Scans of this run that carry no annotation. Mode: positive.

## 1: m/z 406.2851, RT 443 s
No.	MZ	Abundance
1	117.0951	39
2	133.0843	66
3	140.0371	999
4	142.0297	41
5	151.0962	40
6	161.1317	48
7	241.9348	63
8	313.2875	35
9	324.3361	55
10	386.0227	45
11	387.0748	41
12	391.3406	250
13	398.3719	53

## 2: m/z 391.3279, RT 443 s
No.	MZ	Abundance
1	89.0629	386
2	89.0752	500
3	95.0534	630
4	99.0407	630
5	109.0949	673
6	111.1131	505
7	133.0863	869
8	133.1573	424
9	133.1770	217
10	155.1766	402
11	167.0298	418
12	195.1198	999
13	219.0865	396
14	285.2754	695
15	301.8816	353
16	318.0363	337
17	345.2135	277
18	355.2944	320
19	359.0962	320
20	372.8797	440
21	389.2683	489

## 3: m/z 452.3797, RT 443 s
No.	MZ	Abundance
1	133.0946	212
2	207.0624	164
3	220.0759	168
4	225.2525	172
5	241.0299	164
6	299.3631	38
7	308.9029	72
8	309.2729	143
9	413.2642	151
10	435.3310	227
11	435.3654	320
12	436.3668	326
13	450.2645	999

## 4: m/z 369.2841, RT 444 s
No.	MZ	Abundance
1	181.0792	58
2	231.0493	161
3	256.1726	264
4	290.0371	120
5	305.0217	127
6	307.2635	124
7	320.9471	141
8	324.3250	88
9	332.2088	120
10	343.2132	105
11	348.8984	91
12	350.2689	88
13	352.9959	211
14	367.2438	141
15	367.2816	999
16	367.3994	69

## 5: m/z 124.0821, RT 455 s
No.	MZ	Abundance
1	108.0830	117
2	124.0859	999

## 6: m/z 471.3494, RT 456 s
No.	MZ	Abundance
1	165.0889	858
2	190.8941	964
3	209.1223	858
4	219.1703	999
5	285.1093	681
6	331.2079	752
7	340.2270	799
8	349.1824	646
9	398.2213	905
10	411.2076	623
11	411.2416	905
12	432.1507	494
13	432.2235	881
14	435.1824	987
15	452.1826	505
16	452.3508	611
17	453.3380	588
18	456.0022	987
19	466.3356	258
20	469.3691	799

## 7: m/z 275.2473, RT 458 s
No.	MZ	Abundance
1	85.0970	270
2	97.1052	218
3	103.0737	47
4	158.9540	43
5	187.1738	199
6	199.1716	178
7	202.0844	285
8	217.0423	166
9	257.2453	999
10	258.2541	410

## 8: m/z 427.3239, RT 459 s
No.	MZ	Abundance
1	162.0186	978
2	244.1548	999
3	256.7713	185
4	360.8613	546
5	379.3870	937
6	389.2041	824
7	425.3026	340
8	425.3741	741

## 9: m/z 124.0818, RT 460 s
No.	MZ	Abundance
1	123.0176	63
2	123.0926	194
3	124.0863	999

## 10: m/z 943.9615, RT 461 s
No.	MZ	Abundance
1	185.1104	547
2	219.9748	534
3	227.1471	383
4	310.2762	404
5	407.2184	630
6	430.3896	657
7	473.2929	506
8	499.1220	370
9	500.2614	370
10	506.6604	602
11	519.3261	383
12	564.7092	616
13	581.3738	424
14	595.4592	438
15	603.3593	500
16	613.3571	458
17	627.3854	630
18	634.3882	486
19	655.7258	472
20	689.4764	513
21	690.5162	390
22	745.4894	383
23	750.4842	493
24	760.4362	520
25	777.5254	999
26	821.5920	472
27	915.2192	445
28	920.9832	547

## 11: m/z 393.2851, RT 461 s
No.	MZ	Abundance
1	123.8385	156
2	137.0916	374
3	270.8972	599
4	321.2104	374
5	321.2843	486
6	345.1949	434
7	353.2485	547
8	356.0164	999
9	356.8497	530
10	391.1831	565

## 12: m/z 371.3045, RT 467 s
No.	MZ	Abundance
1	101.0941	162
2	115.1148	347
3	147.0693	228
4	173.8808	56
5	177.1626	238
6	219.2102	254
7	227.9256	221
8	295.2610	999
9	296.2654	167
10	315.2240	170
11	367.2066	271
12	369.2537	269
13	369.4265	35

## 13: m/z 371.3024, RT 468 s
No.	MZ	Abundance
1	83.0765	49
2	95.0822	220
3	99.1184	202
4	118.0920	190
5	155.8838	36
6	195.1697	63
7	255.0628	142
8	268.2611	142
9	295.2612	999
10	295.7632	44
11	297.2713	439
12	302.9688	36
13	315.1771	34
14	325.7835	156
15	368.4306	129
16	369.3835	81
17	369.4266	233

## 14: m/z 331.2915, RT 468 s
No.	MZ	Abundance
1	139.0836	432
2	147.0802	449
3	149.0528	796
4	216.1417	152
5	241.7815	152
6	283.0439	389
7	284.8691	999
8	313.1752	627
9	313.2918	855
10	314.2938	423
11	317.8783	813
12	329.1523	542

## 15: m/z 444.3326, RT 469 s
No.	MZ	Abundance
1	143.0709	669
2	149.1312	910
3	196.1282	482
4	260.2429	606
5	307.1587	250
6	307.9989	187
7	310.7332	312
8	323.2630	312
9	346.6920	161
10	356.1155	722
11	370.3109	517
12	372.3288	553
13	390.8512	455
14	403.2043	491
15	428.3600	705
16	441.3190	428
17	441.3810	455
18	442.3219	892
19	442.3513	999

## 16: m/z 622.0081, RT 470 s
No.	MZ	Abundance
1	101.0993	768
2	103.0718	550
3	117.0935	524
4	157.1299	955
5	181.0848	362
6	185.1338	500
7	200.1413	631
8	214.9314	368
9	232.9230	937
10	242.9294	730
11	265.1018	500
12	297.2816	999
13	309.2710	668
14	311.2995	406
15	332.9997	368
16	333.9472	443
17	367.2590	443
18	417.3503	350
19	487.1625	656
20	495.2903	637
21	506.8096	555
22	539.9995	506
23	546.4044	880
24	568.3298	375
25	616.9154	412
26	619.3841	574
27	619.4413	387
28	620.4138	387

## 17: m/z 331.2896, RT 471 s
No.	MZ	Abundance
1	96.8952	133
2	99.0608	200
3	113.0787	666
4	130.0721	303
5	131.0889	555
6	147.0822	444
7	162.1108	133
8	207.2055	333
9	284.8076	888
10	291.8606	555
11	299.1425	118
12	312.8748	244
13	313.2953	807
14	313.3516	999

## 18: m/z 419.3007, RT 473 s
No.	MZ	Abundance
1	140.0255	999
2	149.0626	841
3	149.1181	969
4	150.8393	237
5	181.0899	524
6	393.2073	860
7	399.3119	435
8	402.7355	307

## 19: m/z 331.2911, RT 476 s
No.	MZ	Abundance
1	95.0157	902
2	121.0672	741
3	147.0963	999
4	149.0501	892
5	163.1538	956
6	165.0906	838
7	230.8664	773
8	276.8842	687
9	306.1397	902
10	313.2849	698
11	314.2911	569
12	326.9149	365
13	329.2119	881

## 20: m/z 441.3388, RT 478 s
No.	MZ	Abundance
1	284.8137	590
2	377.2249	999
3	384.8559	660
4	397.2189	480
5	402.3507	569
6	410.7740	380
7	425.3465	769
8	426.3288	639
9	439.3308	660

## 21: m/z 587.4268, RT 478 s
No.	MZ	Abundance
1	133.0893	393
2	157.9788	297
3	181.0195	351
4	233.1802	494
5	276.1535	451
6	286.2487	340
7	291.2152	292
8	308.1750	297
9	309.2851	999
10	313.1661	165
11	360.8678	260
12	363.2399	244
13	388.7986	303
14	413.3230	260
15	416.9813	308
16	424.7923	483
17	429.2794	478
18	477.3180	372
19	503.1920	181
20	518.6328	478
21	524.7751	361
22	551.3868	271
23	570.5317	175
24	571.4185	351
25	578.9087	117
26	585.3895	287
27	585.4649	266

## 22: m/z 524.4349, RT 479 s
No.	MZ	Abundance
1	97.1012	648
2	133.0858	101
3	158.9637	378
4	191.1380	472
5	218.2680	155
6	235.9545	297
7	243.1154	601
8	261.1058	371
9	265.1627	533
10	268.7439	216
11	311.3368	81
12	313.3112	716
13	398.8091	412
14	430.8864	587
15	493.4121	385
16	501.8367	358
17	507.4261	999
18	509.8975	175
19	510.5751	189
20	518.3011	513

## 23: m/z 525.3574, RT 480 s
No.	MZ	Abundance
1	89.0553	977
2	152.0175	195
3	171.0851	716
4	175.0172	119
5	177.1131	510
6	238.0074	727
7	240.9207	912
8	268.2684	814
9	280.1786	879
10	280.2041	999
11	289.8263	195
12	306.1198	315
13	311.2916	608
14	342.8452	662
15	363.2441	869
16	413.2616	662
17	464.3499	434
18	505.3403	662
19	507.4277	999
20	510.2717	315
21	510.3773	369
22	522.2203	293
23	523.3282	923

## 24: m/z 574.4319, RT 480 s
No.	MZ	Abundance
1	117.1004	122
2	157.0968	129
3	184.1368	101
4	211.0593	133
5	218.1988	98
6	235.0925	235
7	240.1605	412
8	248.9145	86
9	258.1710	999
10	269.9487	116
11	275.1564	93
12	309.2949	163
13	335.2530	83
14	337.3165	142
15	338.2016	88
16	339.2152	137
17	363.2877	104
18	385.2328	111
19	496.3091	126
20	506.8242	126
21	510.9804	93
22	516.3382	84
23	557.0860	86
24	563.3992	112
25	567.4335	93
26	571.3701	129
27	571.4164	625
28	572.4097	220

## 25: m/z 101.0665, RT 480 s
No.	MZ	Abundance
1	100.5101	198
2	101.0713	999

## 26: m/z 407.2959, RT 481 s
No.	MZ	Abundance
1	140.0349	999
2	172.9910	632
3	183.1140	474
4	234.1792	310
5	235.1812	487
6	298.0734	417
7	326.8039	436
8	353.2387	354
9	370.6510	682

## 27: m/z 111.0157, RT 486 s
No.	MZ	Abundance
1	90.5040	999
2	91.5017	907
3	99.5129	897
4	108.5152	948

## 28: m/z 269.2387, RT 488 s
No.	MZ	Abundance
1	96.9016	50
2	97.0658	296
3	97.0987	196
4	99.0764	232
5	107.0903	432
6	109.1013	238
7	111.1141	147
8	116.9517	50
9	125.0941	158
10	129.0987	219
11	135.1217	271
12	151.1438	136
13	184.0893	180
14	184.1123	230
15	219.2119	728
16	220.2146	387
17	224.9822	235
18	237.2273	999
19	247.9739	246
20	256.1394	160

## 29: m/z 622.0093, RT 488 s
No.	MZ	Abundance
1	81.0671	785
2	100.0380	651
3	184.8869	476
4	191.1228	664
5	225.9290	952
6	263.1284	362
7	265.0986	617
8	267.9390	952
9	269.9314	496
10	271.0128	402
11	279.2039	463
12	287.9451	429
13	290.9265	402
14	311.8523	423
15	315.2839	409
16	334.9295	556
17	349.9537	369
18	372.8086	382
19	395.3310	449
20	424.3489	550
21	527.7281	443
22	541.6622	556
23	558.0101	436
24	586.5051	563
25	608.0389	449
26	618.4125	657
27	619.4111	510
28	619.4700	999

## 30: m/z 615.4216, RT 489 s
No.	MZ	Abundance
1	133.0888	465
2	231.7814	442
3	239.0933	430
4	279.1015	354
5	283.0491	389
6	297.2722	558
7	305.1606	372
8	356.0692	999
9	362.8252	360
10	364.2117	616
11	369.2459	529
12	371.1035	476
13	403.8966	395
14	411.3637	424
15	440.8114	622
16	449.3013	552
17	463.3177	459
18	489.4297	401
19	492.4403	395
20	504.3750	366
21	522.7000	343
22	549.4033	529
23	555.7632	447
24	569.7141	378
25	571.2031	360
26	581.3014	523
27	582.4177	442
28	598.5621	732

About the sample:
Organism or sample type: Homo sapiens
Mass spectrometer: maXis
This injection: method: C18 reverse phase, ESI positive, maXis; clinical group: healthy; extract: ethanol-water 1:1; material: facial skin swab
Data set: Shiseido skin samples
Tags: skin, beauty products
